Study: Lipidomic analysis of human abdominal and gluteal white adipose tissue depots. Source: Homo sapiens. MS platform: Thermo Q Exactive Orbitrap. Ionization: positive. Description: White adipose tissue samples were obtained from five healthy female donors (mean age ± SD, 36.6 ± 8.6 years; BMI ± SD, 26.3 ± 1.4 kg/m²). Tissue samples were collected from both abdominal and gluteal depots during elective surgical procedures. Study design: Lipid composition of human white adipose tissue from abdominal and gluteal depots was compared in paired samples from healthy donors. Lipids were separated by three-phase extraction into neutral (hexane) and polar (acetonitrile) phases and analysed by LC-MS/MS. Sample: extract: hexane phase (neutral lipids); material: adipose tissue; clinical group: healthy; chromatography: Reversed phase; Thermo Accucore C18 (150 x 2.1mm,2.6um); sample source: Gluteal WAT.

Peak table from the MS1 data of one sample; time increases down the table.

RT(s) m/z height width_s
1209 955.772 3.7e6 13
1209 860.839 2.8e6 13
1209 391.285 1.7e6 34
1212 924.801 6.5e8 16
1212 912.802 2.8e7 16
1212 929.756 2.2e7 13
1212 945.733 3.3e6 10
1217 783.728 1.3e7 10
1219 879.741 3.9e7 16
1219 895.715 4.6e6 13
1219 857.762 2.9e6 10
1222 874.787 3.0e9 13
1222 575.504 1.6e7 29
1222 875.701 1.0e7 13
1222 603.535 5.8e6 21
1227 905.756 1.4e7 18
1230 900.801 1.8e9 16
1230 848.839 8.7e6 18
1230 921.725 1.5e6 13
1232 848.771 1.9e9 16
1232 549.488 1.0e7 31
1232 855.731 3.5e6 13
1232 831.741 2.7e6 10
1232 884.779 1.6e6 10
1238 577.520 7.2e6 24
1238 601.520 5.9e6 29
1240 874.718 2.3e7 16
1240 878.798 2.0e7 21
1240 874.698 1.9e7 21
1240 874.672 6.4e6 21
1240 874.648 3.5e6 34
1243 822.756 8.7e8 21
1243 857.761 3.0e6 18
1243 875.928 1.7e6 13
1245 879.740 2.4e7 31
1245 827.710 1.1e7 24
1245 822.837 5.7e6 21
1245 875.859 4.2e6 10
1245 822.821 3.1e6 24
1245 875.903 2.8e6 21
1245 822.860 2.0e6 16
1248 830.760 1.6e6 26
1251 848.662 2.3e6 10
1251 869.702 2.0e6 21
1253 853.726 1.8e7 18
1253 551.504 4.6e6 18
1256 888.801 4.6e8 29
1256 796.740 3.8e8 16
1256 952.832 6.3e7 26
1256 886.785 9.2e6 21
1256 523.473 8.1e6 24
1256 801.695 7.4e6 16
1256 912.800 5.3e6 21
1256 856.775 2.3e6 18
1256 939.820 1.7e6 31
1261 950.817 1.7e7 16
1261 834.754 8.4e6 18
1261 806.761 3.8e6 26
1264 862.787 1.1e9 16
1264 926.817 2.4e8 16
1264 914.817 5.9e7 23
1264 931.772 5.8e6 16
1264 883.716 2.7e6 16
1264 589.520 2.0e6 23
1264 919.772 1.8e6 21
1266 867.741 2.7e7 16
1266 978.848 5.9e6 23
1266 563.504 5.6e6 21
1266 832.777 3.8e6 21
1266 862.856 3.6e6 16
1266 935.730 2.0e6 16
1269 810.755 5.5e7 13
1269 860.771 1.3e7 16
1269 780.745 4.3e6 16
1269 808.738 4.2e6 13
1269 934.820 1.7e6 10
1269 815.711 1.5e6 16
1269 882.791 1.5e6 37
1272 924.801 1.2e7 13
1272 893.757 1.1e7 26
1272 857.701 2.0e6 16
1274 836.771 6.0e8 10
1274 841.727 2.0e7 10
1274 940.833 8.8e6 13
1274 537.489 2.9e6 13
1274 909.814 2.3e6 8
1274 858.793 2.0e6 26
1274 391.285 1.7e6 29
1274 361.222 1.5e6 37
1279 907.772 4.1e7 18
1279 923.749 4.1e6 16
1282 902.725 1.9e7 18
1282 902.745 1.8e7 16
1282 902.698 6.3e6 18
1282 902.673 3.9e6 16
1285 902.818 3.2e9 18
1285 603.535 2.1e7 26
1285 885.796 3.4e6 13
1287 928.831 9.8e7 16
1295 876.733 1.3e7 16
1295 876.918 6.7e6 16
1295 876.688 6.1e6 18
1295 876.943 3.6e6 16
1295 859.775 3.2e6 16
1295 877.638 2.8e6 13
1298 876.803 2.8e9 21
1300 876.663 3.4e6 16
1300 897.729 2.7e6 16
1300 876.966 1.9e6 21
1306 577.520 2.4e7 29
1306 952.833 2.5e6 16
1308 850.873 1.1e7 16
1308 858.791 4.3e6 32
1308 833.757 2.5e6 10
1308 851.681 2.2e6 13
1311 850.787 1.8e9 16
1311 855.742 2.7e7 26
1311 851.722 5.9e6 16
1311 871.716 2.7e6 21
1314 888.801 1.5e7 21
1314 806.760 1.9e6 18
1314 923.731 1.5e6 26
1316 881.757 2.2e7 42
1319 916.833 8.8e7 29
1319 832.776 5.1e6 16
1319 884.806 4.1e6 16
1319 575.504 1.5e6 21
1319 949.744 1.5e6 16
1321 551.504 1.1e7 29
1321 824.853 3.6e6 16
1324 824.771 5.9e8 16
1324 862.786 5.6e7 16
1324 829.726 1.9e7 18
1324 834.792 1.7e7 26
1324 523.473 1.6e6 16
1324 867.745 1.6e6 18
1324 845.701 1.6e6 18
1327 954.848 3.2e7 13
1327 914.817 3.6e6 18
1327 890.890 2.1e6 18
1329 890.817 6.8e8 16
1329 895.772 2.4e7 13
1329 918.840 2.1e7 29
1329 860.808 1.6e7 16
1329 874.786 8.6e6 47
1329 942.848 4.6e6 29
1329 910.822 3.4e6 16
1329 980.863 3.3e6 31
1329 911.748 2.8e6 13
1329 591.535 2.8e6 23
1329 963.760 1.8e6 13
1332 921.788 3.7e6 16
1332 846.792 1.6e6 16
1332 563.540 1.6e6 18
1335 838.787 7.7e7 13
1335 808.776 2.0e7 16
1335 843.743 3.3e6 13
1335 952.832 2.9e6 13
1335 822.754 2.7e6 50
1335 813.732 1.7e6 13
1335 565.520 1.5e6 31
1337 836.770 1.4e7 13
1337 848.771 6.0e6 47
1340 864.802 3.3e8 16
1340 869.757 1.5e7 16
1342 930.849 1.2e9 16
1342 935.803 4.4e7 16
1342 951.777 4.1e6 16
1342 1003.793 3.6e6 16
1342 631.567 3.0e6 21
1345 956.863 4.3e7 16
1345 961.823 1.5e6 16
1348 782.760 4.2e6 13
1348 982.877 3.2e6 16
1350 886.825 5.3e6 13
1350 912.837 3.9e6 13
1350 848.807 2.0e6 16
1353 977.777 4.0e6 24
1355 904.761 1.3e7 19
1355 904.688 2.2e6 16
1355 904.661 1.7e6 11
1358 904.834 2.3e9 19
1358 909.787 5.4e7 21
1358 605.551 9.9e6 29
1358 603.535 6.3e6 19
1358 905.715 4.9e6 16
1358 925.761 4.8e6 21
1358 887.805 2.5e6 11
1361 904.927 1.6e7 19
1361 904.908 1.2e7 19
1361 904.954 5.5e6 19
1363 860.809 1.2e7 16
1366 938.853 1.6e6 11
1369 888.838 1.0e7 13
1371 878.819 1.6e9 16
1371 579.536 5.2e6 29
1374 883.773 4.8e7 21
1374 577.520 7.9e6 16
1374 878.934 4.0e6 18
1377 834.792 1.1e7 16
1377 951.758 4.1e6 18
1377 899.745 3.9e6 21
1379 916.832 9.2e6 16
1379 944.863 8.7e6 40
1379 912.837 2.5e6 13
1385 862.824 4.4e7 16
1385 867.779 3.3e6 21
1385 982.879 2.5e6 34
1387 852.803 4.4e8 13
1387 925.748 2.0e6 11
1390 918.849 1.2e8 16
1390 857.758 2.8e7 16
1390 890.817 2.3e7 16
1390 923.804 7.5e6 21
1390 551.504 3.3e6 16
1390 873.731 2.9e6 16
1390 852.736 1.8e6 13
1390 852.870 1.7e6 16
1390 361.222 1.7e6 221
1392 808.776 2.6e6 13
1395 563.541 3.3e6 24
1395 819.781 1.5e6 16
1398 958.880 1.1e8 16
1398 836.808 4.4e7 16
1398 866.818 4.1e7 16
1398 963.835 1.0e7 16
1398 841.763 6.7e6 16
1398 871.773 4.1e6 16
1398 872.774 3.8e6 40
1398 537.524 1.9e6 16
1400 984.895 1.5e7 16
1400 989.851 1.6e6 16
1403 892.834 1.5e8 13
1403 897.788 1.8e7 13
1403 864.801 1.4e7 13
1403 900.802 4.0e6 125
1403 913.763 2.2e6 11
1403 846.756 1.8e6 320
1403 869.757 1.7e6 13
1403 914.854 1.5e6 18
1406 850.824 2.0e6 13
1411 815.748 1.6e6 13
1414 810.792 1.0e7 13
1416 932.866 4.7e8 16
1416 937.819 4.7e7 21
1416 953.793 5.2e6 21
1416 1005.808 2.3e6 19
1419 633.583 1.5e6 19
1419 962.897 1.4e6 40
1424 972.895 6.0e6 16
1424 888.840 6.0e6 13
1424 916.871 2.8e6 16
1432 906.850 7.0e8 16
1432 911.804 5.4e7 21
1432 605.551 3.9e6 16
1432 979.791 3.9e6 13
1432 607.567 1.8e6 16
1435 927.777 5.2e6 21
1437 862.824 5.0e6 16
1443 890.855 1.7e7 13
1445 946.880 1.7e7 19
1445 895.810 4.3e6 16
1445 951.835 2.9e6 16
1445 974.908 2.2e6 19
1445 820.740 1.6e6 347
1448 986.912 2.9e7 13
1448 918.847 3.7e6 19
1451 880.834 1.5e8 13
1451 885.789 2.7e7 16
1451 991.867 5.1e6 16
1451 901.762 3.1e6 16
1451 1012.927 2.4e6 16
1456 864.840 1.6e7 13
1456 894.849 1.1e7 16
1456 899.803 2.5e6 16
1459 920.864 2.3e7 16
1459 869.795 6.6e6 16
1461 925.820 6.2e6 13
1464 892.832 4.0e6 16
1467 881.758 2.3e6 344
1472 960.896 1.0e8 16
1472 965.850 2.4e7 16
1472 981.823 3.3e6 16
1475 986.910 1.9e7 16
1475 991.865 4.9e6 16
1475 838.822 3.8e6 16
1475 843.778 1.8e6 16
1475 1000.925 1.6e6 16
1477 944.901 2.1e6 19
1485 955.809 3.3e6 16
1488 934.881 9.8e7 16
1488 939.836 2.4e7 16
1499 974.913 6.4e6 16
1499 918.887 3.0e6 24
1499 979.868 2.3e6 16
1499 923.842 1.7e6 16
1502 1014.944 2.3e6 16
1510 908.865 2.4e7 16
1510 913.821 8.7e6 16
1513 948.896 4.7e6 16
1513 892.871 2.7e6 16
1513 953.852 1.8e6 16
1515 897.826 1.6e6 14
1524 988.927 3.9e7 14
1524 993.882 1.3e7 14
1524 1009.856 1.7e6 14
1526 1014.943 2.8e6 16
1540 962.913 1.9e7 16
1540 967.868 7.1e6 16
1548 1002.944 2.1e6 16
1551 946.918 1.9e6 22
1562 936.897 2.4e6 25
1562 976.929 1.5e6 16
1570 1016.960 5.1e6 14
1570 1021.915 2.1e6 14
1586 990.944 4.7e6 16
1586 995.900 1.9e6 16
1614 391.285 9.0e6 520
1643 327.078 1.6e6 520
1651 329.005 1.6e6 520
1675 279.160 1.7e6 520
1675 327.009 1.6e6 520
1680 313.144 1.5e6 520
1915 413.267 8.2e6 467
1952 301.141 2.1e6 469
1952 335.126 1.7e6 467
1952 420.886 1.7e6 282
1955 304.300 1.7e6 602
1955 488.873 1.5e6 247
1957 430.914 2.2e7 11
1957 362.927 1.6e7 11
1957 498.902 1.5e7 11
1957 566.889 1.2e7 11
1957 634.877 9.8e6 11
1957 702.864 8.3e6 11
1957 770.852 7.0e6 11
1957 838.839 5.4e6 11
1957 906.826 3.9e6 11
1957 294.939 3.0e6 11
1957 974.814 2.8e6 11
1957 1042.802 2.1e6 11
1957 1110.789 1.5e6 11
